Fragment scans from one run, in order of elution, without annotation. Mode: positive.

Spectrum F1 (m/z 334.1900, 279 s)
#mz abundance
317.1601 100
316.1645 51
101.1070 35
171.1682 29
115.1361 24
97.1136 20
169.1334 19
113.1374 19
299.1820 18
99.0710 18
157.0857 18
109.0854 17
149.1914 13
274.1932 13
257.2523 13
123.0593 12
167.1023 11
215.2141 11
111.0460 10
127.1037 9
298.1468 9
131.0758 9

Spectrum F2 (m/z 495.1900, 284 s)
#mz abundance
439.1289 100
195.0421 93
495.1884 66
369.1832 21
313.1205 9
165.0314 8
245.0943 7
123.0417 6

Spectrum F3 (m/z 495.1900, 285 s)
#mz abundance
439.1019 100
477.3058 18
435.2607 8
195.0100 8
365.0721 6
437.2961 5
407.2284 4
476.3437 4

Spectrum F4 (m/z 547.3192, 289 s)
#mz abundance
530.2993 100
529.4941 97
417.1851 51
487.2642 43
538.6024 41
528.8502 38
512.1838 35
459.2491 24
489.3909 22
511.0763 13
503.3211 13
471.2789 12
501.2448 12
488.7689 11
357.2552 10
267.1184 9
291.1529 9
359.2443 9
473.2444 9
470.3202 9
449.1336 8
361.0742 8

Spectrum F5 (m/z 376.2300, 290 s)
#mz abundance
359.2092 100
157.0280 52
99.0707 35
341.1579 30
358.3983 20
97.0934 11
113.0401 8
169.1072 7
141.0465 6
299.1377 6
111.1519 6
123.0612 6
316.2970 5
115.1320 5
109.1162 5
125.0960 4

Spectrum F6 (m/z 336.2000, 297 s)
#mz abundance
318.2224 100
319.1527 42
276.2963 15
278.1259 13
222.1210 11
300.1039 10
289.9874 10
301.2446 9
122.8752 9
115.1455 8
101.1143 8
157.1485 8
248.3064 8
285.1688 6
97.0596 6
294.2256 6
292.1674 6
113.0779 5
234.2244 5
192.8044 5
272.1929 5
179.1868 4

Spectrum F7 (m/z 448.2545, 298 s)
#mz abundance
431.2075 100
430.3971 47
413.1825 33
318.1646 29
169.0638 25
429.4231 15
371.1324 15
99.0331 14
115.0422 13
123.1035 13
112.9987 13
97.0330 12
109.0647 11
141.0582 10
157.0408 10
204.0681 9
124.9921 9
388.1911 9
111.0971 9
101.0710 8
301.2723 7
397.2271 7

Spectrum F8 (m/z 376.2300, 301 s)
#mz abundance
359.1836 100
157.0292 48
341.1595 42
99.0297 39
320.2018 12
113.0685 11
316.0860 7
299.1179 7
169.0902 6
115.1146 6
123.0942 6
111.1080 6
101.0487 5
141.0495 5
125.0654 5
109.1362 5
301.0093 5
340.2726 4
95.0599 4

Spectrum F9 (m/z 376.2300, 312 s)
#mz abundance
359.2094 100
157.0498 49
341.1457 45
99.0949 37
358.3378 25
320.1640 19
169.1586 10
115.1516 9
113.0205 8
316.2964 7
319.1807 7
111.0906 7
299.2434 6
101.1329 5
123.1133 5
301.1943 4
317.1011 4
155.1817 4
171.1188 4

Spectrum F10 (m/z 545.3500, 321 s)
#mz abundance
536.1868 100
536.8818 32
527.3488 30
528.3408 17
526.5939 9
485.2210 9
321.8368 8
415.2861 8
510.3573 7
509.4151 7
457.3506 7
487.2114 6
478.3810 5
344.2780 4
444.6582 4

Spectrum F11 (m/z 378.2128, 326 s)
#mz abundance
378.2101 100
360.2708 86
361.1983 79
115.0685 54
113.0995 43
157.1502 36
97.0747 35
248.1884 28
123.0894 25
343.2444 20
231.2330 15
318.0379 13
141.1227 12
139.1696 11
137.1788 10
142.0813 9
290.2605 7
342.3199 7
325.3091 7
165.1030 6
369.1519 6
289.1222 6

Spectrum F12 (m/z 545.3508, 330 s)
#mz abundance
273.2598 100
527.3905 81
272.2475 78
528.3948 47
485.1851 28
415.2354 25
444.9255 19
510.2791 19
487.3607 17
526.4631 16
536.1718 13
509.3216 12
255.1438 10
469.2774 10
457.3524 9
471.3874 9
413.3267 9
341.2447 8
501.4543 8
355.1552 7
447.1732 7
515.3223 7

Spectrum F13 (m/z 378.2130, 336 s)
#mz abundance
378.2097 100
360.1787 95
361.2360 64
157.1105 46
98.9970 45
115.0755 41
113.0454 40
97.1116 27
123.0798 25
343.2333 25
141.1002 20
101.1253 20
111.0869 17
248.1914 17
95.0543 13
171.1133 10
231.0918 10
109.0807 10
125.1002 10
93.1121 9
142.1487 9
155.1576 9

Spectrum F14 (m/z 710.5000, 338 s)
#mz abundance
133.0861 100
277.2166 51
278.2198 45
177.1123 26
134.0894 25
233.1904 23
234.1935 20
165.0913 18
121.0649 11
178.1158 10
710.4921 10
147.0805 10
279.2228 10
131.0704 10
321.2436 8
322.2460 8
692.4648 8
175.0972 7
166.0943 6
693.4665 6
209.1172 6
260.2090 5

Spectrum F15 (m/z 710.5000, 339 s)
#mz abundance
692.6024 100
693.4752 27
691.9454 10

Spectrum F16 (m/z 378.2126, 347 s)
#mz abundance
360.2137 100
361.1803 75
99.0199 63
113.0517 40
157.0055 39
97.0766 36
318.1140 27
248.2122 23
343.1866 22
101.0207 22
115.0510 22
111.0656 18
141.0789 17
123.1094 17
171.1927 16
137.1161 14
231.1772 13
159.0083 13
155.1348 12
142.1029 11
109.0907 10
320.2594 9

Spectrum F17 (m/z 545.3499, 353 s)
#mz abundance
527.4069 100
528.4219 45
485.2940 29
457.2284 24
415.2765 22
510.2847 21
526.4487 18
487.4529 17
509.3047 13
341.2088 11
536.1904 11
501.2831 11
355.3183 10
446.7332 10
499.4394 10
372.2761 9
413.3052 9
441.3740 9
300.9181 8
267.0830 8
445.4421 8
327.2843 8

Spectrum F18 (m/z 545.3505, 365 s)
#mz abundance
527.3175 100
528.3549 44
510.3028 27
526.4355 23
415.2329 18
485.1579 16
509.3129 14
343.2676 11
266.1023 10
211.1426 10
267.0827 10
471.2757 9
305.2974 9
337.1396 9
357.0646 9
383.3603 8
369.2821 8
515.3759 8
329.2359 8
472.1737 8
313.1107 8
301.2899 8

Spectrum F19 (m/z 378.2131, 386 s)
#mz abundance
360.2527 100
361.1689 68
99.0200 51
115.1326 47
157.0646 39
359.2877 28
248.1042 27
123.0841 26
101.0180 24
141.0206 24
113.0820 23
343.1929 21
111.0105 19
95.1142 15
318.2355 15
155.0776 14
342.2206 13
290.1465 13
109.1210 11
137.0860 11
169.2035 8
332.2741 8

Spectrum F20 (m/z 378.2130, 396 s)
#mz abundance
360.3251 100
361.1682 58
99.0705 43
157.1271 37
115.1255 29
97.1357 25
141.1788 22
123.1632 21
113.1280 20
318.3375 20
248.2316 19
343.2268 18
111.1515 16
359.4308 14
95.1300 14
342.3052 13
137.1017 11
289.3210 9
142.1756 8
131.0434 8
231.0650 7
155.1661 7

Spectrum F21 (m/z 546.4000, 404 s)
#mz abundance
184.0737 100
104.1070 45
185.0773 35
186.0781 21
105.1103 14
528.3354 12
291.2326 5
133.0860 5

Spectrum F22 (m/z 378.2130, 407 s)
#mz abundance
360.2961 100
361.1522 72
157.0588 45
99.0324 41
115.0927 41
97.1203 32
123.1233 30
111.0792 26
113.0093 26
248.1915 24
101.1192 20
359.3445 18
141.1483 18
343.1948 16
318.1022 14
195.1285 12
342.1745 11
139.0981 11
231.2274 11
95.0369 11
137.1260 11
85.0805 10

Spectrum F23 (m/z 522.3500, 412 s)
#mz abundance
184.0738 100
104.1071 46
185.0774 40
186.0781 27
522.3466 25
105.1103 13
504.3371 12

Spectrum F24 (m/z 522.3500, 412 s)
#mz abundance
504.3686 100
503.4098 35
184.0671 23
185.0529 10
186.1444 6

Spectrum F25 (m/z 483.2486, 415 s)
#mz abundance
483.2492 100
184.0737 91
104.1070 36
146.9820 25
337.2745 13
464.3142 9
185.0773 6

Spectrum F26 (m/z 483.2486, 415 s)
#mz abundance
483.2521 100
464.3255 68
465.3246 34
184.0351 23
104.1194 9
359.2405 5
146.9723 4
337.2705 3

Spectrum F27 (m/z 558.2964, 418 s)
#mz abundance
499.1960 100
540.4297 21
541.3588 16
372.2139 14
371.1806 10
502.2435 6
549.7405 5
506.7750 5

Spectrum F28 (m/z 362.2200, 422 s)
#mz abundance
345.2207 100
344.2974 38
99.0494 21
113.1246 15
327.2408 12
97.0630 11
123.1476 10
157.0450 9
343.3407 8
302.1982 7
132.1139 7
260.1968 7
264.2783 6
111.0668 6
180.9209 6
334.3063 6
115.1309 6
221.2320 6
326.0714 5
287.2242 5
259.1782 5
139.1353 5

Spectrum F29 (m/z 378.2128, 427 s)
#mz abundance
360.2779 100
361.2656 56
99.0210 38
97.1236 36
115.0758 27
157.1185 26
248.1586 24
113.0221 23
141.1337 22
101.0578 19
343.1873 19
111.1476 18
359.3934 17
123.0777 15
318.0321 14
109.1259 13
290.1621 12
320.2165 11
342.2991 11
171.1635 8
125.1572 7
159.0966 7

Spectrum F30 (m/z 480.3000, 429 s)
#mz abundance
462.3201 100
461.3262 22
339.3213 19
463.3015 12
338.3015 10
337.3530 7
460.3181 4
420.3056 4

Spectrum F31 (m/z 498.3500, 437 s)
#mz abundance
184.0737 100
185.0774 40
186.0781 34
498.3464 9
104.1069 5
480.3346 4

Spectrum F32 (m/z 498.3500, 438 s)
#mz abundance
480.3969 100
184.0938 93
479.4260 56
185.0896 36
186.0871 23

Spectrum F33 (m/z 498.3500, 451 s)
#mz abundance
184.0738 100
104.1070 38
185.0774 34
186.0781 19
498.3469 16
105.1103 12
480.3365 7
479.3336 5

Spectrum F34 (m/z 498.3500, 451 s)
#mz abundance
479.3932 100
184.1601 30
480.1888 27
185.0861 10

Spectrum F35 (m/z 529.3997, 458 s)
#mz abundance
511.3924 100
184.0617 89

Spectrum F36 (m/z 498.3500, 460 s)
#mz abundance
184.0738 100
104.1070 46
185.0773 41
186.0781 29
498.3469 27
105.1104 15
480.3356 11

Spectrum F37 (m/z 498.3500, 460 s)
#mz abundance
480.3777 100
479.4245 76
184.0783 31
185.0774 13
104.0878 10
186.0819 5
478.5201 5

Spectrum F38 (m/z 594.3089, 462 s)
#mz abundance
534.3404 100
535.2943 63
576.4844 32
577.3704 17
575.4470 17
184.0592 15
478.3308 13
475.2899 11
533.5252 8
536.3311 7
559.3936 7
585.2952 6
520.3705 5
464.4236 5
586.1035 4

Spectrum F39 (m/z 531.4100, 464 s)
#mz abundance
184.0738 100
531.4026 60
104.1071 42
185.0775 33
186.0781 18
513.3961 15
105.1103 13
512.3936 11

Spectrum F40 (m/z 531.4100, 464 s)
#mz abundance
512.4437 100
513.3845 38
184.0482 22
185.0445 7

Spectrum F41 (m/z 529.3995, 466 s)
#mz abundance
512.4332 100
511.4984 64
184.0653 36
185.1028 6

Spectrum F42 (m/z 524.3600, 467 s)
#mz abundance
506.3855 100
505.4352 67
184.0806 31
185.0676 11
186.0847 5
504.4232 5

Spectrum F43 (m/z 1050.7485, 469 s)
#mz abundance
184.0738 100
529.4003 59
104.1071 59
522.3571 58
511.3899 10
504.3463 10
523.3593 4

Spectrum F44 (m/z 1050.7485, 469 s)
#mz abundance
529.4095 100
522.3713 99
625.4724 42
632.5267 40
504.3546 16
511.4064 14
536.3752 7
543.4628 7

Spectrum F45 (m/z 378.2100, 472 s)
#mz abundance
360.3322 100
361.3026 83
195.1916 41
157.0414 35
248.2245 30
343.2985 26
113.1313 25
123.1410 24
115.1484 24
141.1225 19
318.2471 17
101.1195 16
196.2059 11
137.1619 10
155.1839 9
231.2401 8
290.3365 8
226.9883 7
287.2070 7
127.1350 7
193.2205 6
316.2148 6

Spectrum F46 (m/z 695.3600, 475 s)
#mz abundance
686.7056 100
677.4487 23
687.3709 21
607.5311 14
656.8544 13
678.4555 11
565.4373 8
621.4298 8
451.2341 8
635.5265 8
409.3203 7
637.4079 7
507.2632 7
593.6732 7
363.2800 6
463.3358 6
660.4301 5
453.1399 5
265.2760 5
433.2975 5
505.3514 5
658.7047 5

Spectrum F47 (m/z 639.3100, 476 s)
#mz abundance
583.2502 100
527.1874 30
582.2470 27
639.3127 16
526.1849 15
394.0906 9
395.0924 7
393.0867 5

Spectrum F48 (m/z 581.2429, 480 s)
#mz abundance
525.2439 100
526.0901 78

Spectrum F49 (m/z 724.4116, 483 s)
#mz abundance
706.4406 100
707.4393 79
715.8137 53
664.4216 51
665.5112 49
689.5935 43
705.5982 40
638.4338 33
594.3706 30
663.4225 26
378.3517 24
649.5653 20
666.5782 19
184.1348 18
662.4828 16
494.3941 15
522.4082 15
550.5520 15
609.6472 15
577.3806 15
379.2014 14
648.5898 14

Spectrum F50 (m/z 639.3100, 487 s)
#mz abundance
583.2501 100
527.1876 32
582.2463 20
639.3125 17
526.1840 13
394.0903 9
395.0927 7
393.0880 4

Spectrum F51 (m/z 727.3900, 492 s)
#mz abundance
669.3319 100
727.3862 45
613.2703 35
123.0418 6
557.2048 5
369.1832 5

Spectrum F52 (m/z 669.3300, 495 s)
#mz abundance
613.2711 100
669.3334 80
369.1837 62
557.2085 36
313.1210 13
614.2764 6
181.0266 5
283.1105 5

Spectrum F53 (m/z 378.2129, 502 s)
#mz abundance
319.1646 100
360.2419 98
361.1945 89
157.0548 54
99.1148 46
115.1105 33
112.9874 32
123.1008 32
318.2352 30
141.1157 30
111.1189 26
359.3065 24
343.1607 20
101.1211 19
248.1241 16
342.2784 13
195.2154 11
191.1211 9
139.0292 9
159.1251 9
142.1330 8
311.3096 8

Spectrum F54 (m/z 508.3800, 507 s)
#mz abundance
104.0421 100
490.3456 42
184.1515 12
449.3103 10
491.2313 9
489.4596 8
448.3262 7
431.2917 7
472.2915 6
473.2904 5
419.2834 5

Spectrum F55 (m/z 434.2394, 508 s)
#mz abundance
417.2564 100
416.3878 66
399.1909 35
415.4090 33
157.1081 14
99.0523 13
374.2042 11
123.1591 11
113.0248 11
375.3122 11
97.0976 9
304.2434 8
357.2350 8
376.3632 8
141.1666 7
371.2976 7
111.0822 7
115.0737 6
425.2964 6
373.0929 6
101.0884 6
319.2972 6

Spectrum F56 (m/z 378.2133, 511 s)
#mz abundance
319.2126 100
360.3369 11
361.2957 9
99.1021 6
320.2296 5
157.1037 5
115.0934 4
97.0650 4

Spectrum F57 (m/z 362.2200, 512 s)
#mz abundance
345.2309 100
303.2536 59
344.4135 34
157.1310 12
101.0974 12
327.2437 10
97.1302 9
285.2146 7
343.3919 6
317.2841 6
302.3203 5
295.3103 5
304.2406 5
133.1537 5
260.2244 4
333.9000 4

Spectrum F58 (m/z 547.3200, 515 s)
#mz abundance
529.4792 100
530.3830 41
487.2532 35
528.6514 22
433.3510 19
417.2303 18
511.3707 14
503.2566 13
459.3410 11
489.3169 10
512.2961 9
447.3970 8
415.2990 8
538.6575 7
488.2450 7
485.2625 7
319.1818 5
361.1944 5
493.5191 5
457.3958 4
501.3552 4

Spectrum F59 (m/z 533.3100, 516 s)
#mz abundance
515.2394 100
524.8948 60
473.2691 34
516.3574 32
475.3922 19
403.1703 16
497.2570 12
343.1760 11
445.2277 11
498.2298 11
489.2312 9
487.3416 9
471.4273 8
459.2801 8
417.3201 7
527.5104 6
457.2665 6
345.0740 5
347.2902 5
329.2608 5
524.2103 5
360.2181 5

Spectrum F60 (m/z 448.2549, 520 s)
#mz abundance
431.2397 100
430.3509 55
413.2486 28
318.1938 28
429.4402 20
141.1803 19
169.0423 19
371.2089 13
109.0042 13
290.2306 12
157.0792 12
115.1053 12
113.0754 11
99.0613 11
388.2931 10
123.0778 10
412.4486 10
97.1168 10
187.0909 9
403.2625 9
111.0483 8
204.1278 8

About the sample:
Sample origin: Homo sapiens
Instrument: LTQ Velos ETD
Preparation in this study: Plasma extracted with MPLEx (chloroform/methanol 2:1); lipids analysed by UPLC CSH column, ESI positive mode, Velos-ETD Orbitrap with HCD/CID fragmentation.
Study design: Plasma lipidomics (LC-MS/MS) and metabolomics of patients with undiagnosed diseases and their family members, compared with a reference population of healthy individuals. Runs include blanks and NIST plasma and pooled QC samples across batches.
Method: LC-MS/MS lipidomics, positive mode
Material: blood plasma
Study: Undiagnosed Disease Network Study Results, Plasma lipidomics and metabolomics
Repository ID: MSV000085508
